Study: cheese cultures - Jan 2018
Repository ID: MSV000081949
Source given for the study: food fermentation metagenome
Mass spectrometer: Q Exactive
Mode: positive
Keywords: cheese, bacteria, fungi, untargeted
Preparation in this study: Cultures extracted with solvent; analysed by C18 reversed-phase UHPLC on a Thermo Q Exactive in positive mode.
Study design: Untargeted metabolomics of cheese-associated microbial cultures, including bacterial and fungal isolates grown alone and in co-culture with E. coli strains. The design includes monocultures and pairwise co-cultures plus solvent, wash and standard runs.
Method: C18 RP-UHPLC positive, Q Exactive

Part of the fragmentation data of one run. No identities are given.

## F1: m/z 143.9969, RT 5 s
56.9653 40
70.0129 33
79.0181 176
84.9599 999
88.0233 88
97.0077 109
102.9703 191
120.0237 377
120.9809 66
122.0193 466

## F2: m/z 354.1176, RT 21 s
80.9480 660
82.9450 257
132.9873 34
164.9304 21
180.9055 97
196.8657 75
256.8641 38
354.1174 999

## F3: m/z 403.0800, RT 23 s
62.9821 124
80.9480 123
82.9452 56
104.9922 265
116.9924 109
120.9871 410
129.1021 21
135.0029 135
144.9874 20
147.0030 53
156.9873 22
164.9181 20
164.9310 144
165.0137 68
177.0134 559
186.9114 18
205.0083 27
207.0236 21
225.0342 31
246.8674 55
267.0435 57
305.0835 196
403.0823 999

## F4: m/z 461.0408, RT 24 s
62.9823 33
80.9480 211
82.9452 45
98.9189 34
104.9926 123
120.9870 259
135.0037 31
164.9203 120
164.9319 214
165.0145 103
177.0134 289
186.9122 34
224.8779 34
244.8711 48
246.8680 122
304.8263 58
305.0843 52
403.0827 999
404.0858 36
461.0412 47

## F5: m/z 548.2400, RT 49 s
70.0654 117
80.9480 145
82.9451 97
113.1282 24
178.0587 146
209.0533 119
211.1053 348
227.0635 221
294.1419 60
296.9066 27
302.1590 271
322.1368 184
323.1196 106
330.1536 214
340.1476 533
348.1646 191
419.2023 376
431.1990 194
459.1941 189
477.2077 142
530.2347 36
548.2444 999

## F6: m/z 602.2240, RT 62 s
61.0534 45
72.9373 60
88.9482 62
90.9478 84
122.9008 48
157.0060 80
161.8870 58
185.0008 127
187.0174 100
199.9996 113
217.0272 93
234.7298 63
266.0471 67
270.0670 88
279.0431 87
283.0717 66
284.0812 286
287.0561 207
297.0510 82
312.0731 78
313.0860 66
314.0661 999
332.0769 286
346.0928 69
354.1429 50
378.0990 72
408.1082 104
440.1342 102

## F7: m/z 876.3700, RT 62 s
53.8983 67
71.0028 52
157.0057 55
266.0471 89
279.0440 59
287.0560 249
297.0521 71
314.0672 999
332.0769 260
408.1100 122
425.6945 66
440.1344 241
458.1444 95
580.7748 61
593.5211 70

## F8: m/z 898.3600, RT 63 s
135.0414 63
135.0525 57
137.0689 63
152.0558 180
176.9003 40
206.9826 128
224.9934 154
227.0089 999
239.0844 40
241.0206 45
241.9949 59
279.1308 157
291.0399 80
292.0475 61
309.8172 51
321.0506 74
334.0576 41
335.0656 222
353.0762 154
353.3164 47
354.0594 82
368.0755 854
382.2713 41
465.1269 42
677.0117 47

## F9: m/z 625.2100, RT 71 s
135.0416 157
135.0528 201
206.9828 211
218.9165 45
225.9992 44
227.0089 999
256.9693 38
279.1304 295
291.0399 72
292.0475 63
321.0516 202
334.0548 60
335.0657 76
350.4121 43
353.0771 237
364.9166 49
382.3857 42
400.2638 41
491.5339 45

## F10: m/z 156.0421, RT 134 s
72.9374 691
73.9378 91
74.9378 56
90.9477 237
108.9582 32
113.9637 999
114.9658 167
115.9639 200
131.9742 421
132.9758 91
133.9742 53
156.0419 82

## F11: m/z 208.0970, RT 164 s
84.9598 999
102.9702 143
119.0492 55
120.9806 63
125.9862 170
136.0756 425
143.9968 378
149.0599 102
184.9692 211

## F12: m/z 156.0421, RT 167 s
56.9652 42
72.9374 683
73.9379 86
74.9380 46
90.9477 227
108.9582 37
113.9637 999
114.9657 175
115.9640 186
131.9743 432
132.9759 92
133.9746 75
156.0421 74

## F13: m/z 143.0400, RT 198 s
78.9971 40
79.0180 129
84.9598 916
88.0232 68
97.0076 195
102.0129 78
102.9702 169
120.0236 999
120.9809 56
143.0407 30

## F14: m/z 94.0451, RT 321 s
53.9978 32
62.0242 47
71.0294 999
80.0345 198

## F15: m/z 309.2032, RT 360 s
57.0703 85
116.0091 77
280.1248 86
309.2022 999

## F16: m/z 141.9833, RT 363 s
56.9653 76
70.0128 205
79.0180 999
88.0232 467
118.9674 70

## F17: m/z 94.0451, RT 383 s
62.0241 53
67.0546 34
71.0293 999
72.0281 48
80.0345 170

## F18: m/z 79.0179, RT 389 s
56.9653 38
61.0111 230
62.0188 59
63.9981 737
79.0214 999

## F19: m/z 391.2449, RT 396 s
66.8881 46
149.0237 199
154.1470 48
286.1761 54
391.2501 999

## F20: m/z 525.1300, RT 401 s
65.0094 37
86.9106 38
120.0809 49
126.0374 49
131.0636 70
139.0862 57
203.0814 869
204.0849 56
217.0646 99
229.0979 71
263.0513 948
273.0702 173
289.0668 999

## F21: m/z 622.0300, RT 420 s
58.0291 56
65.0200 65
99.9950 68
103.0055 67
125.9916 203
168.0017 33
185.9487 74
204.9742 155
206.9696 63
212.9153 80
243.9411 61
245.9366 96
246.9213 83
247.9326 117
248.9166 35
254.9259 37
267.9409 79
269.9364 91
274.9324 128
285.9528 33
287.9472 100
289.9432 120
290.9275 86
291.9388 35
309.9509 36
311.9462 99
329.9577 77
331.9557 131
351.9584 67
373.9661 34
393.9720 129
413.9757 64
415.9707 33
477.9915 92
540.0077 164
622.0291 999

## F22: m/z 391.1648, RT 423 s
90.9769 245
149.0234 808
155.0102 219
167.9937 214
208.8666 225
257.1428 371
275.1534 999
311.1779 183
313.1664 208
388.6662 173
391.1652 743

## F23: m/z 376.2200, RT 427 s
317.1782 747
318.1833 44
335.1889 999
336.1933 32
353.2005 134
358.2068 41

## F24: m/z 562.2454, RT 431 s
81.9068 31
97.0946 32
104.1071 51
154.9419 49
172.9526 144
210.9033 37
210.9679 173
228.9788 191
326.8327 39
386.3087 35
454.2460 45
457.2050 139
475.2135 999
476.2216 62
498.2304 53
532.2338 50

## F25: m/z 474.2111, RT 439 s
369.1394 95
387.1508 420
405.1618 999
406.1657 86
410.1688 70
423.1725 106
428.1787 112

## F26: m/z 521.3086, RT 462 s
104.1070 203
124.0950 50
124.8672 53
156.9626 49
184.0733 230
245.8887 47
275.8212 51
303.2033 50
440.4345 45
463.3013 78
466.4800 51
521.3094 999

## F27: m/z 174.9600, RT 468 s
88.0216 139
92.9037 123
92.9496 51
116.9721 59
130.0322 182
132.0810 126
133.0758 38
133.9303 310
134.0716 93
148.0870 47
151.9407 999
158.0716 106
159.1041 31
169.9516 182

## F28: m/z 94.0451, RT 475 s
53.0390 31
53.9980 113
54.0344 108
71.0294 999
72.0281 55
80.0346 177

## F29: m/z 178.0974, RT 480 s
56.9653 257
57.9352 34
97.9913 136
98.9612 67
113.9637 31
116.0019 82
116.9719 999
139.9879 453
148.9618 153
171.9777 54

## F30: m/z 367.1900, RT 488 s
116.9719 360
116.9843 240
131.0003 227
140.0004 144
143.0001 150
145.0159 244
153.0213 44
157.0157 94
158.0109 39
158.9952 401
159.0316 42
167.0373 35
169.0516 33
170.9949 168
171.9903 43
173.0108 553
174.9898 639
177.0058 364
181.0529 157
183.0678 45
185.0112 154
187.0263 146
189.0056 664
191.0213 203
199.0264 129
201.0415 42
203.0215 96
285.1351 212
303.1458 999
304.1483 97
321.1565 799
321.1909 40
322.1589 43
326.1624 147
339.1653 230
344.1747 167

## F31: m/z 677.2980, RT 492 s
86.0965 123
184.0733 999
185.0769 181
409.1744 255
677.3007 271

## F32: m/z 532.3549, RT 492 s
57.0703 239
263.0472 206
319.1093 434
375.1718 999
376.1746 88
411.9476 30
431.2340 472
432.2403 44
487.2938 241
488.3018 46
532.3551 167

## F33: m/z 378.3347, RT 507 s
131.0000 54
140.9844 66
143.0004 53
153.0205 47
157.0156 47
165.0208 59
167.0366 67
169.0158 59
170.9951 124
171.0316 76
174.9898 210
179.0365 27
181.0522 46
183.0318 45
185.0108 175
189.0056 534
193.0522 27
195.0677 28
199.0264 91
201.0051 47
203.0213 133
211.0263 59
213.0427 46
225.0421 240
229.0367 52
239.0578 104
253.0737 46
335.1513 107
337.1673 820
338.1702 152
378.3345 999

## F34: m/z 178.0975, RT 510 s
56.9652 50
57.9352 39
98.9612 73
113.9637 37
116.9719 999
139.9878 465
140.0681 30
148.9618 148
171.9777 59

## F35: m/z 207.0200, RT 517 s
84.9597 43
115.9640 999
116.9725 40
133.9746 324
156.9907 104
165.1137 32
165.9909 68
184.0015 125

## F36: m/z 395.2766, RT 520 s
80.9479 43
84.9529 37
115.0877 43
116.9719 89
116.9847 43
124.8624 42
145.0156 72
157.0163 54
158.9951 98
167.0373 63
170.9947 63
173.0103 267
174.9900 365
177.0056 155
181.0516 57
182.9684 42
184.0732 165
185.0107 73
187.0267 59
189.0053 291
195.0677 63
203.0218 83
209.0825 48
313.1652 152
316.2332 40
331.1774 360
349.1903 277
367.1979 76
395.2765 999

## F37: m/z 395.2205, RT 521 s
116.9719 380
116.9845 163
131.0000 247
140.0004 139
143.0000 140
145.0161 212
153.0212 53
156.9795 48
157.0157 123
158.9950 284
159.0311 62
167.0363 132
169.0513 67
170.9949 214
171.0311 63
173.0105 668
174.9901 725
177.0054 405
181.0519 121
184.0733 73
185.0110 204
187.0266 155
189.0055 721
191.0216 160
195.0673 130
199.0264 161
203.0207 218
209.0841 151
212.0206 51
213.0431 70
313.1662 400
331.1778 999
349.1891 493
354.1929 107
367.1999 48
372.2053 121

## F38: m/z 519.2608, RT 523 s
90.9766 37
366.1728 18
378.8630 19
519.2609 999

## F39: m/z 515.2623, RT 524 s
142.9389 229
156.1803 46
251.0464 52
269.1548 42
363.1731 244
515.2620 999

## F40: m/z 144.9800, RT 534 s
62.9295 168
103.9556 117
121.9662 999
144.9822 121
